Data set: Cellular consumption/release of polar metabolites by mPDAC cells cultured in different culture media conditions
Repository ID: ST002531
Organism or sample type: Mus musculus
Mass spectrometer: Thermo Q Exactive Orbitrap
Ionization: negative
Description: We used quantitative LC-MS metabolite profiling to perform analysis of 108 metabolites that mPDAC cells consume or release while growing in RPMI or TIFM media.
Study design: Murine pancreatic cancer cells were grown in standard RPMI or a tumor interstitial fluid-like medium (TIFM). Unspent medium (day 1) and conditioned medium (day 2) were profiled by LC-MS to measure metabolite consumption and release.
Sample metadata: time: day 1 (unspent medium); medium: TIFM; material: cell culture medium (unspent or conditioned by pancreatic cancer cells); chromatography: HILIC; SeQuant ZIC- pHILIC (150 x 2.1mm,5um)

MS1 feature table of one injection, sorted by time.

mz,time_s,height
553.706,660,2.4e4
162.961,660,2.2e4
254.884,661,8.8e4
116.930,661,8.0e4
209.936,661,4.0e4
195.907,661,4.0e4
80.917,661,3.0e4
140.920,661,3.0e4
199.956,661,2.7e4
334.966,661,2.1e4
160.951,661,2.1e4
252.886,662,9.5e4
286.164,662,6.5e4
263.146,662,4.8e4
401.977,662,3.9e4
173.011,662,3.5e4
78.919,662,3.4e4
637.894,662,3.2e4
177.042,662,2.7e4
144.031,662,2.7e4
256.238,662,2.3e4
214.037,663,9.0e4
152.036,663,5.0e4
172.027,663,4.7e4
272.885,663,4.6e4
145.033,663,4.3e4
144.997,663,3.3e4
246.029,663,2.8e4
138.021,663,2.2e4
180.006,663,2.1e4
269.121,663,2.0e4
323.999,664,1.8e5
396.960,664,9.0e4
161.995,664,7.7e4
249.029,664,5.3e4
120.013,664,4.5e4
201.988,664,3.3e4
392.016,664,2.8e4
124.020,664,2.7e4
159.416,664,2.1e4
248.204,664,2.0e4
160.026,665,2.6e5
149.029,665,1.4e5
94.985,665,1.0e5
295.969,665,7.8e4
236.025,665,4.7e4
90.972,665,4.0e4
332.988,665,3.9e4
241.107,665,1.9e4
254.062,667,2.5e5
270.970,667,9.9e4
217.991,667,9.5e4
140.007,667,7.7e4
236.046,667,6.5e4
245.032,667,5.7e4
303.015,667,5.5e4
347.043,667,5.5e4
138.981,667,4.5e4
223.996,667,4.3e4
410.966,667,4.3e4
313.980,667,3.9e4
344.979,667,3.5e4
662.391,667,2.3e4
469.039,667,2.1e4
375.037,668,2.1e5
281.033,668,1.8e5
480.958,668,1.2e5
334.102,668,9.9e4
370.034,668,7.0e4
380.053,668,7.0e4
462.947,668,6.3e4
141.010,668,4.4e4
352.112,668,3.9e4
366.066,668,3.8e4
209.069,668,3.7e4
199.002,668,3.2e4
297.958,668,3.0e4
116.026,668,2.2e4
97.764,668,2.0e4
386.959,669,2.1e5
330.904,669,1.4e5
242.993,669,1.2e5
234.916,669,7.3e4
248.010,669,5.7e4
259.972,669,5.1e4
357.950,669,3.8e4
379.011,669,2.9e4
328.940,669,2.5e4
197.042,669,2.2e4
314.883,670,1.4e5
272.926,670,8.8e4
332.893,670,6.5e4
219.980,670,2.4e4
694.927,670,2.1e4
672.945,671,4.8e4
455.928,671,3.2e4
574.966,671,2.9e4
531.923,673,1.1e5
335.968,673,9.9e4
433.946,673,7.5e4
651.884,673,3.7e4
522.946,673,3.6e4
555.870,673,3.5e4
232.030,673,3.5e4
185.966,673,2.8e4
553.906,673,2.7e4
166.995,673,2.3e4
256.912,673,2.2e4
284.270,673,2.1e4
194.939,674,1.1e5
629.903,674,6.6e4
135.946,674,5.5e4
749.865,674,3.9e4
176.945,674,3.3e4
653.847,674,3.0e4
474.816,674,2.9e4
194.902,674,2.1e4
118.952,675,1.7e5
201.978,675,6.6e4
132.947,675,5.7e4
727.881,675,4.3e4
103.005,676,1.2e5
414.849,676,1.2e5
178.942,676,3.2e4
586.768,676,2.2e4
216.930,677,1.6e5
322.047,677,1.2e5
140.978,677,1.1e5
586.859,677,9.2e4
158.927,677,4.3e4
106.015,677,3.7e4
139.981,677,2.7e4
81.046,677,2.1e4
610.806,679,2.5e5
96.979,679,1.1e5
200.945,679,6.9e4
212.891,679,2.0e4
116.073,679,1.9e4
136.025,680,1.9e5
432.860,680,1.6e5
608.841,680,1.3e5
266.970,680,7.6e4
278.923,680,5.0e4
255.915,680,3.6e4
198.920,680,3.4e4
164.985,680,3.3e4
804.797,680,2.6e4
87.046,680,2.5e4
96.995,680,2.1e4
328.971,681,1.7e5
510.863,681,1.6e5
168.992,681,1.2e5
72.993,681,5.7e4
332.984,681,4.5e4
238.979,682,1.2e5
423.938,682,1.2e5
136.963,682,1.1e5
706.819,682,6.5e4
96.960,682,6.3e4
271.319,682,4.7e4
326.063,682,4.4e4
458.856,682,3.7e4
138.024,682,3.5e4
371.022,682,3.4e4
103.016,682,2.8e4
352.916,683,6.6e4
753.671,683,6.2e4
534.808,683,6.1e4
188.418,683,5.6e4
662.388,683,5.3e4
340.955,683,4.6e4
668.066,683,4.5e4
98.812,683,4.2e4
401.033,683,3.8e4
254.938,683,3.5e4
104.004,683,3.5e4
105.986,683,3.3e4
113.226,683,2.9e4
74.216,683,2.6e4
412.885,685,2.4e5
278.040,685,7.5e4
294.402,685,5.3e4
205.873,685,4.4e4
91.031,685,4.3e4
98.026,685,4.1e4
360.119,685,3.9e4
211.733,685,3.8e4
523.372,685,3.7e4
109.795,685,3.6e4
261.028,685,3.6e4
168.752,685,3.6e4
85.203,685,3.1e4
227.528,685,2.9e4
97.521,685,2.8e4
98.808,685,2.7e4
463.894,685,2.6e4
206.215,685,2.6e4
78.090,685,2.6e4
237.871,685,2.4e4
90.031,685,2.0e4
